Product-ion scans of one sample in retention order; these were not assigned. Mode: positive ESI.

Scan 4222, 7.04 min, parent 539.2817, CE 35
(350.002, 389);
(335.181, 374);
(330.845, 545);
(303.347, 424);
(300.715, 404);
(212.009, 401);
(91.958, 400);
(89.059, 999);
(85.924, 436)

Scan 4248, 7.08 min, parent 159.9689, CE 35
(145.154, 733);
(138.127, 712);
(136.062, 693);
(101.059, 999);
(92.052, 917);
(75.026, 708);
(70.963, 697);
(59.049, 976)

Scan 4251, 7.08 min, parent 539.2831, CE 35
(330.844, 876);
(244.129, 679);
(189.914, 342);
(140.070, 480);
(133.086, 479);
(102.928, 333);
(89.059, 999);
(74.036, 333)

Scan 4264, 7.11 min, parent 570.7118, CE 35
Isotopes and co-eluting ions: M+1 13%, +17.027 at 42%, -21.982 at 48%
(496.710, 819);
(469.726, 465);
(442.737, 518);
(336.803, 378);
(318.792, 357);
(257.709, 371);
(172.067, 373);
(161.019, 349);
(133.086, 578);
(89.059, 999);
(84.073, 368)

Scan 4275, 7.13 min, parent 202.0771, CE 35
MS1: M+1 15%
(202.077, 999);
(198.117, 35);
(174.115, 33);
(150.861, 33);
(116.142, 35);
(102.091, 48);
(92.107, 31);
(86.096, 35);
(58.065, 42)

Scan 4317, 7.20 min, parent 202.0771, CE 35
(202.077, 999);
(192.116, 31);
(178.926, 29);
(142.861, 31);
(86.096, 37)

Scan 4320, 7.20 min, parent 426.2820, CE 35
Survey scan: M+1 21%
(426.282, 999);
(419.498, 78);
(282.155, 101);
(211.835, 72);
(204.240, 70);
(188.912, 66);
(183.075, 83);
(177.179, 65);
(145.133, 113);
(115.086, 92);
(112.086, 114);
(98.060, 219);
(70.065, 210);
(68.999, 61)

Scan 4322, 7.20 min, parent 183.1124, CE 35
(183.112, 499);
(179.795, 66);
(178.026, 51);
(173.463, 73);
(173.456, 102);
(165.102, 191);
(159.969, 467);
(154.990, 183);
(153.384, 50);
(147.384, 50);
(147.375, 67);
(147.367, 68);
(147.359, 147);
(147.350, 87);
(147.341, 83);
(147.333, 57);
(141.958, 999);
(131.974, 296)

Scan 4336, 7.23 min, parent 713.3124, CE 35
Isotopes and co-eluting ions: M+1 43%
(677.612, 26);
(675.523, 25);
(532.243, 247);
(489.201, 27);
(475.222, 130);
(457.211, 95);
(447.227, 201);
(429.216, 184);
(402.166, 49);
(312.157, 73);
(308.124, 31);
(251.104, 25);
(239.104, 63);
(225.125, 72);
(223.109, 163);
(205.098, 40);
(197.128, 54);
(193.098, 58);
(188.071, 40);
(182.081, 42);
(153.980, 26);
(136.076, 999);
(133.086, 28);
(124.899, 22);
(110.897, 22);
(91.054, 32);
(89.060, 53);
(88.955, 22);
(86.097, 42)

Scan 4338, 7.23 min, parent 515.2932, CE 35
(453.211, 532);
(445.351, 251);
(444.220, 257);
(420.896, 266);
(382.172, 999);
(311.134, 799);
(285.834, 276);
(254.113, 685);
(183.076, 409);
(79.990, 231);
(70.920, 257);
(70.065, 294)

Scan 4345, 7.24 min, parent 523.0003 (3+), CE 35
(1049.665, 505);
(554.364, 410);
(403.100, 390);
(375.256, 441);
(362.374, 437);
(218.394, 349);
(203.395, 414);
(200.426, 317);
(183.415, 376);
(177.111, 812);
(173.462, 795);
(173.455, 407);
(147.383, 341);
(147.375, 475);
(147.365, 679);
(147.356, 725);
(147.346, 661);
(147.338, 478);
(142.083, 277);
(138.062, 319);
(133.085, 999)

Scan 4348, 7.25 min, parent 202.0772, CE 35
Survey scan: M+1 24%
(202.077, 999);
(159.028, 31);
(102.091, 49);
(86.096, 44)

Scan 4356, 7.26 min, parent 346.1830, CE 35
(304.230, 136);
(222.228, 39);
(220.883, 34);
(167.903, 39);
(138.973, 35);
(117.073, 63);
(93.036, 144);
(86.900, 34);
(75.026, 82);
(73.948, 39);
(73.935, 33);
(72.999, 34);
(60.055, 999)

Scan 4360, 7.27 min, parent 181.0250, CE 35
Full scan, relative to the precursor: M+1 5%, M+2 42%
(181.025, 160);
(165.148, 41);
(163.999, 55);
(163.003, 133);
(139.987, 999);
(129.097, 49);
(122.961, 210);
(121.977, 105);
(116.971, 68);
(111.968, 94);
(104.950, 65);
(79.955, 133);
(75.031, 41);
(70.941, 60);
(66.067, 42);
(62.929, 161)

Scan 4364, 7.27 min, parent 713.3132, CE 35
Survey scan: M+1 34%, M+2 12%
(532.244, 177);
(514.233, 24);
(489.202, 52);
(475.222, 141);
(457.212, 121);
(447.227, 177);
(429.216, 145);
(402.169, 57);
(312.157, 76);
(308.126, 32);
(251.104, 27);
(239.104, 52);
(225.125, 44);
(223.109, 157);
(221.093, 24);
(205.098, 53);
(197.129, 57);
(193.098, 27);
(188.072, 24);
(182.082, 50);
(177.103, 24);
(165.055, 20);
(136.076, 999);
(119.050, 55);
(91.055, 40);
(86.097, 41)

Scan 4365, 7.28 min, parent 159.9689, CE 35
(129.933, 271);
(128.857, 312);
(101.059, 999);
(93.036, 466);
(89.077, 272);
(59.049, 816)

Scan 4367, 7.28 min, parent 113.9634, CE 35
(110.494, 999);
(87.089, 844);
(58.804, 840);
(56.399, 832)

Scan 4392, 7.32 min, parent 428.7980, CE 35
(290.295, 519);
(173.092, 718);
(155.179, 478);
(124.133, 555);
(72.080, 999);
(70.065, 977)

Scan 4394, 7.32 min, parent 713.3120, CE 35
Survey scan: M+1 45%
(681.065, 33);
(664.676, 29);
(581.289, 36);
(532.244, 162);
(489.200, 40);
(475.222, 155);
(457.212, 163);
(447.227, 184);
(439.442, 28);
(429.451, 26);
(429.216, 104);
(421.287, 35);
(402.168, 77);
(363.974, 27);
(312.157, 93);
(308.125, 38);
(251.102, 39);
(249.160, 29);
(239.104, 56);
(225.124, 39);
(223.109, 166);
(205.098, 41);
(197.129, 80);
(193.097, 56);
(182.081, 44);
(177.102, 33);
(145.987, 27);
(139.037, 26);
(136.076, 999);
(120.081, 26);
(119.049, 55);
(91.054, 56);
(89.060, 43);
(86.059, 25)

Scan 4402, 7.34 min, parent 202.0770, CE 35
(202.077, 999);
(183.884, 35);
(168.995, 33);
(86.096, 71);
(76.879, 36)

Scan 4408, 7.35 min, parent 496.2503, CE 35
(490.808, 705);
(472.798, 785);
(427.800, 639);
(408.187, 581);
(364.793, 546);
(363.789, 644);
(337.803, 885);
(336.800, 470);
(319.794, 529);
(318.790, 502);
(313.327, 272);
(311.134, 503);
(309.810, 381);
(308.806, 279);
(292.806, 514);
(283.175, 485);
(254.113, 999);
(226.118, 419);
(208.882, 340);
(186.123, 586);
(183.076, 936);
(133.086, 405);
(126.170, 262);
(70.065, 824)

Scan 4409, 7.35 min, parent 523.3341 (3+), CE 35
(1303.076, 213);
(1249.040, 214);
(1217.423, 206);
(1085.813, 213);
(721.749, 197);
(414.374, 208);
(355.040, 201);
(288.719, 191);
(260.727, 190);
(257.845, 223);
(235.772, 174);
(212.012, 182);
(182.561, 195);
(177.112, 357);
(177.085, 173);
(173.465, 999);
(173.455, 826);
(154.544, 155);
(133.085, 430);
(132.942, 134)

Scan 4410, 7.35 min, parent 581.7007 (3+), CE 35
(1283.197, 623);
(1130.929, 531);
(861.619, 573);
(676.203, 547);
(512.401, 558);
(481.130, 601);
(445.307, 469);
(286.109, 485);
(259.146, 449);
(255.313, 511);
(229.493, 506);
(224.392, 453);
(185.664, 414);
(177.111, 560);
(173.461, 999);
(156.095, 425);
(153.437, 435);
(147.386, 600);
(147.378, 605);
(147.370, 545);
(147.360, 908);
(147.352, 983);
(147.344, 696);
(147.335, 562);
(142.708, 373)

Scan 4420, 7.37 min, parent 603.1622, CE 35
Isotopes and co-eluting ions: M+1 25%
(603.160, 867);
(573.153, 999);
(430.055, 461);
(427.797, 445);
(367.109, 397);
(297.054, 395);
(267.236, 333);
(246.008, 916);
(219.797, 363);
(195.913, 318);
(185.173, 377);
(100.922, 361)

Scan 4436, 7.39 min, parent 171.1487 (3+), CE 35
(378.615, 53);
(317.385, 60);
(312.527, 58);
(266.370, 57);
(213.002, 71);
(212.037, 56);
(198.873, 65);
(197.652, 52);
(190.575, 60);
(173.457, 168);
(173.103, 105);
(157.936, 59);
(149.138, 56);
(142.061, 393);
(141.076, 999);
(128.782, 48);
(128.081, 86);
(124.056, 52);
(119.124, 55);
(114.091, 67);
(114.054, 130);
(113.070, 161);
(97.902, 54);
(86.060, 204);
(81.578, 57);
(77.983, 58);
(73.811, 52);
(72.044, 159);
(70.065, 145)

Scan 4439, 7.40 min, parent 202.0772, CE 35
(202.077, 999);
(163.837, 35);
(121.100, 27);
(86.096, 98);
(72.080, 42)

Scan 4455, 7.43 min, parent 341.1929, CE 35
(341.193, 999);
(323.182, 437);
(265.221, 238);
(222.123, 616);
(159.145, 217);
(144.832, 227);
(70.065, 302)

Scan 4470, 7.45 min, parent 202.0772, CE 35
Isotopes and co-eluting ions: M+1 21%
(202.077, 999);
(154.803, 36);
(86.096, 66);
(58.065, 49)

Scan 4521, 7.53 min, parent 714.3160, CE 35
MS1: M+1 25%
(533.247, 121);
(532.243, 69);
(490.203, 39);
(476.224, 121);
(475.221, 60);
(458.214, 128);
(457.210, 42);
(448.230, 118);
(447.225, 49);
(430.219, 65);
(403.172, 97);
(402.167, 35);
(379.876, 32);
(318.139, 34);
(312.156, 53);
(293.004, 31);
(239.103, 44);
(236.956, 32);
(223.109, 125);
(221.094, 42);
(220.005, 35);
(197.129, 54);
(193.098, 45);
(182.081, 70);
(177.113, 40);
(165.055, 49);
(161.806, 38);
(161.066, 34);
(141.085, 30);
(137.080, 224);
(136.076, 999);
(133.086, 69);
(91.054, 52);
(89.060, 85);
(86.097, 57)

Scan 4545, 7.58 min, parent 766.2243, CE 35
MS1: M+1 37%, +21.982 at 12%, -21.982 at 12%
(736.212, 204);
(735.209, 150);
(684.807, 122);
(682.179, 150);
(652.167, 231);
(512.098, 999);
(466.093, 233);
(440.066, 165);
(417.338, 100);
(310.049, 112);
(297.052, 110);
(263.038, 108);
(248.024, 139);
(246.008, 335);
(172.931, 86);
(172.210, 88);
(151.094, 95);
(105.039, 74);
(96.880, 54)

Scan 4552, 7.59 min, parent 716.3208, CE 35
(593.158, 279);
(535.249, 325);
(490.915, 264);
(339.327, 260);
(259.017, 282);
(223.109, 304);
(218.917, 301);
(208.014, 280);
(154.142, 271);
(137.080, 677);
(136.076, 999);
(89.060, 393)

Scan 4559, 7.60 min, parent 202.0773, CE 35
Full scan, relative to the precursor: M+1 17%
(202.077, 999);
(116.053, 32);
(112.871, 31);
(102.091, 45);
(86.096, 71);
(58.065, 43);
(52.063, 29)

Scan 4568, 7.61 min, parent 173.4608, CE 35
(128.081, 674);
(114.055, 589);
(113.071, 705);
(91.997, 271);
(86.060, 999)

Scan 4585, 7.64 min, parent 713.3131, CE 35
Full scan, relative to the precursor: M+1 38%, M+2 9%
(537.021, 43);
(533.246, 179);
(476.224, 88);
(458.214, 92);
(457.211, 73);
(451.109, 37);
(448.229, 124);
(430.218, 56);
(403.170, 62);
(402.167, 96);
(354.275, 46);
(312.157, 39);
(239.103, 47);
(225.156, 48);
(224.112, 79);
(223.108, 85);
(197.129, 50);
(137.080, 295);
(136.076, 999);
(91.054, 48);
(89.060, 51);
(83.871, 40)

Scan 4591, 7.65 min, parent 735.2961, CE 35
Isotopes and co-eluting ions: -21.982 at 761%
(735.294, 999);
(572.233, 398);
(466.226, 105);
(240.773, 102);
(179.796, 115);
(170.068, 85);
(149.085, 90);
(140.879, 71);
(134.084, 80);
(93.939, 49);
(89.059, 49)

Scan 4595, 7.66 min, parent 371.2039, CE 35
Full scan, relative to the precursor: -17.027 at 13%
(352.865, 579);
(164.038, 647);
(145.871, 636);
(129.054, 655);
(97.928, 563);
(70.065, 999);
(63.004, 631)

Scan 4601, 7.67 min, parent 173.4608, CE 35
(128.081, 516);
(114.055, 527);
(113.071, 593);
(86.060, 999);
(72.895, 391);
(69.033, 422);
(63.062, 435);
(54.038, 373)

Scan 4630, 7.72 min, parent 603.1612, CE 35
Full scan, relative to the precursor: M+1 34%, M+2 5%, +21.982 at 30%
(573.151, 999);
(499.130, 60);
(489.108, 86);
(391.368, 39);
(358.790, 41);
(349.035, 188);
(339.086, 40);
(331.787, 46);
(297.053, 190);
(264.019, 61);
(246.008, 733);
(241.985, 112);
(151.944, 41);
(112.017, 41);
(91.015, 37);
(77.988, 35)

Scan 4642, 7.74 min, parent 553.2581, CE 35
(519.662, 127);
(487.992, 147);
(444.994, 121);
(363.888, 126);
(340.993, 132);
(331.130, 124);
(231.185, 133);
(227.238, 139);
(223.108, 128);
(177.112, 133);
(138.082, 204);
(137.078, 400);
(136.075, 999);
(133.085, 134);
(101.108, 118)

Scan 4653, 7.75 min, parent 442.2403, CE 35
(310.141, 162);
(270.889, 160);
(233.174, 355);
(175.132, 583);
(150.986, 138);
(138.008, 132);
(124.925, 142);
(117.091, 999)

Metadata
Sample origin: Homo sapiens
MS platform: Obitrap ID-X Tribrid
Method: HILIC, positive ESI, metabolomics
Decomposition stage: Skeletonised
Time: 790 days post-mortem
Material: tibial bone
Clinical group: deceased body donor
Study: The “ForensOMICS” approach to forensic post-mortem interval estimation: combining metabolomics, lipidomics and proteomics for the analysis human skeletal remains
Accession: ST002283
